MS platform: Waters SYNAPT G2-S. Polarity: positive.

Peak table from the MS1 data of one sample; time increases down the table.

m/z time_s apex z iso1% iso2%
621.331 403 2.3e3 - - -
554.253 403 2.0e3 1 41 -
196.073 403 1.9e3 - - -
159.092 403 1.9e3 - - -
170.081 407 8.3e3 - - -
273.120 407 3.9e3 - - -
317.109 407 3.2e3 - - -
170.059 407 2.8e3 - - -
496.337 407 2.6e3 - - -
553.292 407 2.6e3 - - -
806.564 407 2.1e3 - - -
255.090 411 6.2e3 1 30 -
230.070 411 5.1e3 1 13 -
301.143 411 4.7e3 - - -
132.102 411 4.3e3 - - -
214.092 411 2.2e3 - - -
208.013 411 2.1e3 - - -
176.065 411 2.0e3 - - -
323.123 411 1.9e3 - - -
244.079 414 2.8e4 1 7 -
260.052 414 1.4e4 - - -
138.055 414 9.6e3 1 9 -
595.345 414 5.5e3 - - -
276.179 414 2.7e3 - - -
186.076 414 2.6e3 - - -
514.332 414 1.9e3 - - -
144.065 414 1.7e3 - - -
104.107 423 1.1e5 1 6 1
144.102 423 4.7e4 1 7 -
182.058 423 3.2e3 - - -
593.331 427 5.0e3 1 36 -
156.042 431 2.0e4 1 7 8
140.068 431 1.1e4 1 7 -
153.041 431 7.0e3 - - -
257.146 431 5.9e3 - - -
218.139 431 2.7e3 1 19 -
273.120 431 2.4e3 - - -
112.053 431 2.0e3 - - -
136.014 431 2.0e3 - - -
251.008 431 1.9e3 - - -
216.054 431 1.9e3 - - -
152.057 436 7.1e3 - - -
228.952 436 5.3e3 - - -
322.054 436 3.1e3 - - -
220.117 436 3.1e3 - - -
118.087 439 2.8e5 1 5 -
591.316 439 2.1e3 - - -
355.262 442 8.2e3 1 22 -
373.271 442 3.6e3 1 25 -
133.032 442 2.5e3 - - -
357.277 447 6.3e3 1 28 -
593.307 447 1.8e3 - - -
761.224 451 2.0e3 - - -
799.244 455 5.6e3 1 76 59
195.036 455 3.5e3 - - -
229.155 459 3.0e3 - - -
178.144 459 2.5e3 - - -
200.122 464 8.0e3 - - -
141.048 464 3.1e3 1 13 -
283.122 467 3.0e3 1 16 -
276.180 467 3.0e3 - - -
244.111 467 1.9e3 - - -
364.904 471 3.7e3 - - -
281.107 471 2.9e3 - - -
138.055 475 1.2e5 1 7 1
120.102 475 4.8e4 1 6 -
102.092 475 2.0e4 1 7 -
201.934 475 5.1e3 - - -
134.118 475 4.1e3 - - -
262.165 479 3.9e4 1 12 -
122.072 479 3.5e4 1 7 -
144.048 479 2.9e4 - - -
265.112 479 1.2e4 - - -
185.960 479 2.9e3 - - -
348.929 479 2.8e3 - - -
174.113 479 2.4e3 - - -
124.025 479 2.1e3 - - -
204.123 484 2.4e5 1 9 1
145.050 484 2.4e4 1 7 28
160.097 484 7.2e3 - - -
182.082 484 3.5e3 - - -
281.049 484 3.4e3 - - -
233.063 484 2.1e3 - - -
216.055 484 2.0e3 - - -
136.076 487 1.4e4 1 11 -
119.050 487 9.1e3 - - -
123.045 487 8.7e3 - - -
288.983 487 7.4e3 1 9 -
165.055 487 7.2e3 1 13 -
811.028 487 3.8e3 1 17 28
539.018 487 3.4e3 - - -
182.080 487 3.4e3 - - -
435.985 487 2.2e3 - - -
126.022 492 5.7e4 1 4 5
108.012 492 9.9e3 - - -
413.999 492 9.0e3 1 13 13
773.073 492 6.9e3 1 21 30
163.969 492 5.5e3 - - -
355.262 492 5.2e3 1 26 -
251.036 492 4.6e3 - - -
163.978 492 3.0e3 - - -
789.045 492 2.9e3 1 23 -
376.050 492 2.9e3 - - -
148.004 492 2.8e3 - - -
501.065 492 2.5e3 - - -
523.045 492 2.4e3 - - -
273.006 492 2.2e3 - - -
398.019 492 2.1e3 1 24 29
188.128 492 2.0e3 - - -
626.081 492 1.9e3 - - -
758.218 495 1.2e4 1 70 61
832.237 495 8.8e3 1 82 73
205.068 495 6.5e3 - - -
398.030 495 3.0e3 - - -
373.274 495 1.9e3 - - -
148.097 495 1.9e3 - - -
609.300 495 1.7e3 - - -
355.069 495 1.7e3 - - -
311.159 499 4.4e4 - - -
344.032 499 4.9e3 - - -
168.044 499 2.9e3 - - -
202.069 499 2.3e3 - - -
123.056 499 2.2e3 - - -
469.045 499 1.9e3 - - -
328.054 499 1.8e3 - - -
203.052 504 1.9e4 1 6 -
157.061 504 2.8e3 - - -
111.056 504 2.5e3 - - -
248.149 507 2.3e5 1 11 1
189.076 507 9.5e3 - - -
110.072 507 4.7e3 - - -
156.077 507 2.2e3 - - -
130.050 507 2.1e3 - - -
103.039 507 2.0e3 - - -
153.041 515 9.7e3 - - -
116.071 515 5.8e3 - - -
219.026 515 3.7e3 - - -
162.112 515 1.9e3 - - -
204.134 520 1.5e4 1 10 -
705.129 523 3.9e3 - - -
268.051 527 8.8e4 1 12 11
186.106 527 8.8e4 1 8 4
230.096 527 5.3e4 1 10 -
164.988 527 1.8e4 - - -
184.090 527 1.7e4 1 12 4
457.167 527 1.0e4 1 20 7
176.128 527 9.5e3 1 13 -
180.983 527 7.6e3 - - -
495.122 527 6.1e3 1 22 -
224.062 527 5.9e3 - - -
245.106 527 4.4e3 - - -
283.062 527 3.8e3 - - -
208.978 527 3.7e3 - - -
160.901 527 3.4e3 - - -
707.127 527 2.3e3 1 52 26
176.875 532 2.1e5 1 1 18
127.033 532 1.5e4 1 7 -
452.698 532 1.1e4 1 6 48
306.007 532 1.1e4 - - -
314.787 532 8.9e3 - - -
370.753 532 7.1e3 - - -
590.610 532 5.3e3 1 41 63
240.900 532 3.8e3 - - -
372.751 532 3.6e3 - - -
284.889 532 3.5e3 - - -
246.934 532 3.4e3 - - -
510.662 532 2.9e3 - - -
180.872 532 2.8e3 - - -
412.764 532 2.8e3 - - -
228.080 532 2.5e3 - - -
308.004 532 2.2e3 - - -
136.941 532 2.1e3 - - -
209.038 532 2.1e3 - - -
340.855 532 2.0e3 - - -
468.729 532 1.9e3 - - -
728.522 532 1.8e3 - - -
522.653 532 1.8e3 1 39 -
692.565 532 1.8e3 - - -
297.143 535 1.3e4 1 16 -
779.148 535 7.5e3 1 78 63
245.161 535 5.3e3 - - -
508.664 535 4.1e3 - - -
316.785 535 3.4e3 - - -
552.652 535 2.5e3 1 31 58
706.130 535 2.4e3 - - -
550.675 535 2.0e3 - - -
654.607 535 1.7e3 - - -
160.097 543 2.0e4 1 8 -
100.076 543 1.8e3 - - -
143.082 548 6.2e4 1 7 -
241.154 548 3.4e3 1 14 -
194.117 548 2.0e3 1 23 -
233.079 548 1.8e3 - - -
101.071 548 1.7e3 - - -
417.244 552 6.1e3 - - -
835.248 552 2.0e3 - - -
192.123 555 3.6e3 - - -
129.066 560 1.9e4 - - -
186.112 560 7.9e3 - - -
190.119 560 3.7e3 - - -
169.134 560 2.8e3 - - -
240.232 563 3.4e3 1 21 -
195.977 563 3.2e3 - - -
194.154 563 2.3e3 - - -
213.123 563 2.2e3 - - -
132.102 563 2.2e3 - - -
469.095 568 7.7e4 1 17 10
154.134 568 1.4e4 - - -
137.046 568 1.0e4 - - -
198.124 568 6.0e3 - - -
351.068 568 2.2e3 - - -
162.393 572 1.9e3 - - -
162.113 576 2.5e6 1 6 1
103.039 576 1.6e5 1 5 1
102.092 576 4.3e4 1 6 -
162.406 580 2.1e3 - - -
162.452 580 2.0e3 - - -
170.033 580 2.0e3 - - -
162.146 580 1.8e3 - - -
162.245 580 1.8e3 - - -
162.229 583 1.8e3 - - -
132.077 588 5.2e4 1 7 -
144.102 588 2.4e3 - - -
835.235 591 5.1e3 - - -
316.175 591 2.6e3 - - -
190.144 591 2.4e3 - - -
318.192 591 2.3e3 - - -
118.087 596 6.8e3 - - -
100.076 596 2.8e3 - - -
190.118 596 2.0e3 - - -
222.988 600 6.8e3 1 6 18
185.032 600 5.5e3 - - -
207.014 600 3.3e3 - - -
102.055 600 2.4e3 - - -
304.175 604 1.7e5 1 14 -
130.050 604 6.2e4 1 6 -
385.127 604 4.5e4 1 19 6
146.093 604 2.7e4 1 7 2
136.062 604 1.5e4 1 4 2
250.074 604 8.5e3 - - -
134.027 604 5.6e3 - - -
147.077 604 4.7e3 - - -
129.066 604 2.4e3 - - -
391.039 604 2.2e3 - - -
128.082 604 2.1e3 - - -
229.154 608 7.6e3 1 14 -
236.149 608 3.4e3 - - -
130.098 608 2.5e3 - - -
422.105 608 2.1e3 - - -
124.087 608 2.0e3 - - -
359.203 611 5.9e4 1 18 3
110.072 611 4.1e4 1 6 -
156.077 611 2.8e4 1 7 -
176.103 611 1.3e4 - - -
216.123 611 4.8e3 - - -
231.170 611 3.8e3 - - -
213.123 611 2.6e3 - - -
274.186 611 2.0e3 - - -
146.118 616 7.7e4 1 8 -
334.185 616 1.9e4 1 19 -
258.110 616 4.0e3 - - -
269.149 616 2.5e3 - - -
123.056 616 2.5e3 - - -
288.227 616 2.2e3 - - -
248.113 620 1.9e4 - - -
332.170 620 1.6e4 1 14 -
217.129 620 1.0e4 - - -
290.159 624 4.2e4 - - -
176.128 624 3.3e3 - - -
288.143 624 3.1e3 - - -
160.133 628 2.1e5 1 8 -
101.060 628 2.0e4 - - -
144.928 628 4.4e3 - - -
217.104 628 4.2e3 - - -
128.954 633 3.1e4 - - -
260.026 633 1.1e4 - - -
195.003 633 1.1e4 - - -
262.128 633 7.9e3 - - -
340.881 633 7.0e3 - - -
274.909 633 6.6e3 - - -
238.044 633 6.5e3 - - -
252.143 633 4.6e3 - - -
446.845 633 3.5e3 - - -
380.873 633 3.5e3 - - -
234.917 633 3.2e3 - - -
316.920 633 3.0e3 - - -
233.149 633 2.2e3 - - -
486.836 633 1.7e3 - - -
537.192 636 1.1e5 1 17 -
276.143 636 6.7e4 - - -
198.974 636 1.6e4 - - -
342.112 636 5.1e3 - - -
164.930 636 3.6e3 - - -
176.992 636 2.8e3 - - -
362.083 636 2.2e3 - - -
186.912 636 2.1e3 - - -
258.110 640 1.0e6 1 7 1
280.091 640 6.6e5 1 8 1
104.107 640 5.7e5 1 4 -
221.018 640 2.4e5 1 5 1
184.073 640 3.8e4 1 6 -
296.065 640 2.3e4 - - -
289.026 640 1.2e4 - - -
147.003 640 8.5e3 - - -
125.000 640 8.4e3 - - -
236.992 640 4.7e3 - - -
240.099 640 4.2e3 - - -
311.008 640 3.9e3 - - -
104.993 640 3.5e3 - - -
394.989 640 2.4e3 - - -
199.036 640 2.3e3 - - -
198.995 640 2.2e3 - - -
298.064 640 2.1e3 - - -
371.028 640 2.1e3 - - -
423.062 640 1.7e3 - - -
365.104 645 7.8e5 1 11 2
267.044 645 4.3e4 1 9 2
145.050 645 2.4e4 1 9 -
707.217 645 2.2e4 1 25 -
325.112 645 1.8e4 1 15 -
163.060 645 1.1e4 - - -
381.078 645 1.1e4 1 16 12
729.199 645 8.0e3 - - -
127.039 645 7.4e3 - - -
245.062 645 5.9e3 - - -
207.023 645 5.6e3 - - -
177.013 645 4.8e3 - - -
342.138 645 4.8e3 - - -
360.148 645 3.4e3 - - -
324.128 645 2.9e3 - - -
387.086 645 2.8e3 - - -
364.120 645 2.6e3 - - -
289.090 645 2.2e3 - - -
349.047 645 2.1e3 - - -
162.076 645 2.0e3 - - -
283.017 645 1.7e3 - - -
306.154 648 3.5e4 - - -
189.123 648 2.8e3 - - -
365.133 648 2.2e3 - - -
129.102 648 2.0e3 - - -
361.207 648 1.9e3 - - -
164.920 653 1.2e4 - - -
357.212 653 9.3e3 1 20 -
369.212 653 9.2e3 1 16 -
485.053 653 5.5e3 - - -
485.127 653 2.3e3 - - -
304.161 656 3.9e3 - - -
260.171 656 2.1e3 - - -
261.144 661 1.1e5 - - -
344.146 661 3.1e3 - - -
310.175 665 4.5e3 1 21 -
370.051 665 3.7e3 - - -
348.069 668 2.0e4 1 13 -
136.062 668 7.8e3 - - -
206.152 673 1.8e3 - - -
401.213 676 6.0e3 1 25 -
156.077 676 5.7e3 - - -
110.072 681 9.0e3 - - -
198.089 681 2.8e3 - - -
100.112 681 2.3e3 - - -
586.174 696 1.9e4 1 27 15
688.190 696 5.4e3 1 18 -
542.185 696 3.7e3 - - -
608.157 696 3.1e3 - - -
836.233 696 2.6e3 - - -
664.169 713 1.5e4 1 26 -
325.112 746 5.6e4 1 14 -
527.156 746 5.2e4 1 19 4
613.157 746 5.2e4 1 26 11
543.130 746 4.8e4 1 19 11
145.050 746 1.9e4 1 6 -
163.060 746 1.4e4 1 9 -
487.164 746 8.7e3 1 20 -
355.071 746 6.4e3 - - -
484.115 746 6.3e3 - - -
127.039 746 4.5e3 - - -
522.202 746 4.3e3 1 20 -
651.113 746 3.5e3 - - -
635.138 746 2.7e3 - - -
505.174 746 2.2e3 - - -
118.087 749 3.0e3 - - -
240.232 753 4.1e3 - - -
401.071 753 1.9e3 - - -
184.074 774 7.5e4 1 5 1
262.050 774 6.9e3 - - -
125.000 774 4.3e3 - - -
286.086 774 4.0e3 - - -
611.184 781 1.8e3 - - -
705.181 818 6.8e3 1 45 23
177.003 818 2.2e3 1 21 -
689.208 822 1.1e4 1 22 5
325.112 822 1.0e4 - - -
487.164 822 7.6e3 - - -
297.021 822 4.5e3 1 22 17
667.227 822 4.0e3 - - -
684.252 822 3.6e3 - - -
649.216 822 3.4e3 - - -
762.221 822 1.9e3 - - -
145.050 822 1.8e3 - - -
263.037 826 7.5e3 1 14 -
